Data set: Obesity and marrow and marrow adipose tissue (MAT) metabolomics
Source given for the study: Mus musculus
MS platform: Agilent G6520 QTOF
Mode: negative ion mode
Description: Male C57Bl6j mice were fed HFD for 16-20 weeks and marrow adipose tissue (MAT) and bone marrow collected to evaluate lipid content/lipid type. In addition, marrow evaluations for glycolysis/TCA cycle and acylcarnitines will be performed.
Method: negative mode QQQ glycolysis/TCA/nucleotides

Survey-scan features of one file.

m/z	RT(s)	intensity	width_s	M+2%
649.533	422	8.6e3	62	-
940.328	422	6.2e3	52	-
913.345	422	6.0e3	65	-
1029.265	422	5.8e3	58	-
974.299	422	5.3e3	63	-
966.312	422	4.9e3	50	-
1059.242	422	4.7e3	55	-
678.512	423	1.9e4	61	-
676.515	423	1.5e4	61	-
854.387	423	1.2e4	62	-
972.302	423	1.0e4	65	-
910.351	423	9.0e3	63	-
1147.182	423	5.1e3	57	-
444.678	424	2.1e4	59	-
324.766	424	1.0e4	60	-
647.536	424	7.7e3	60	-
682.506	424	5.2e3	63	-
763.454	424	4.9e3	56	-
939.331	424	4.9e3	61	-
651.530	424	4.7e3	59	-
94.926	425	2.1e4	82	-
882.369	428	7.5e3	67	-
270.801	429	4.6e4	62	-
266.807	429	4.3e4	62	-
1026.268	429	9.5e3	61	-
800.421	429	7.4e3	63	-
448.672	429	5.9e3	56	-
268.804	430	6.9e4	62	-
560.596	430	2.9e4	56	-
500.640	430	1.9e4	61	-
150.888	430	1.9e4	66	-
210.845	430	1.0e4	66	-
498.643	430	7.0e3	58	-
556.602	430	6.6e3	53	-
388.716	430	5.8e3	59	-
328.760	431	1.6e4	60	-
272.798	431	1.5e4	60	-
564.590	431	1.4e4	56	-
914.343	431	6.8e3	58	-
998.291	431	5.5e3	63	-
502.637	432	2.5e4	60	-
152.885	432	1.9e4	66	-
212.842	432	5.3e3	67	-
382.725	432	5.0e3	60	-
562.593	433	2.6e4	54	-
677.514	434	8.7e3	56	-
943.324	434	4.7e3	60	-
208.847	435	8.3e3	59	-
619.554	435	6.8e3	57	-
384.722	436	1.0e4	60	-
566.588	437	6.1e3	57	-
506.631	438	9.1e3	61	-
154.882	439	6.6e3	65	-
154.064	442	4.7e4	48	-
104.037	442	9.8e3	32	-
131.048	444	6.4e3	28	-
212.023	446	7.1e3	45	-
250.837	447	5.0e3	4	-
187.044	448	2.1e5	5	7
201.041	448	1.4e5	5	2
146.984	448	7.9e4	7	32
186.047	448	5.0e4	5	-
181.052	448	1.6e4	7	-
313.055	448	1.4e4	3	-
259.000	448	1.3e4	5	-
280.981	448	1.2e4	5	-
217.054	448	8.4e3	5	-
371.014	448	7.3e3	4	-
226.926	448	6.6e3	6	-
392.995	448	5.9e3	4	-
316.958	448	5.7e3	4	-
260.997	448	4.9e3	5	-
115.024	448	4.9e3	5	-
103.041	449	2.5e4	8	-
221.013	449	2.4e4	6	-
89.026	449	1.7e4	7	-
119.036	449	1.6e4	7	-
223.022	449	1.5e4	6	-
215.055	449	1.3e4	4	-
335.037	449	9.1e3	4	-
111.008	449	7.9e3	6	-
168.968	449	7.8e3	6	-
364.967	449	6.6e3	4	-
216.055	449	6.6e3	5	-
245.005	449	5.6e3	4	-
108.992	449	5.4e3	6	-
422.924	449	4.7e3	4	-
171.029	450	3.7e4	6	-
193.012	450	1.4e4	6	-
275.014	450	7.5e3	5	-
185.051	450	6.7e3	6	-
208.960	450	5.3e3	6	-
266.078	450	5.2e3	6	-
240.051	451	8.8e3	7	-
128.037	453	9.8e4	10	-
210.041	453	7.4e3	10	-
176.046	453	6.3e3	15	-
185.996	454	1.1e4	11	-
232.022	454	4.6e3	11	-
150.019	455	1.1e4	10	-
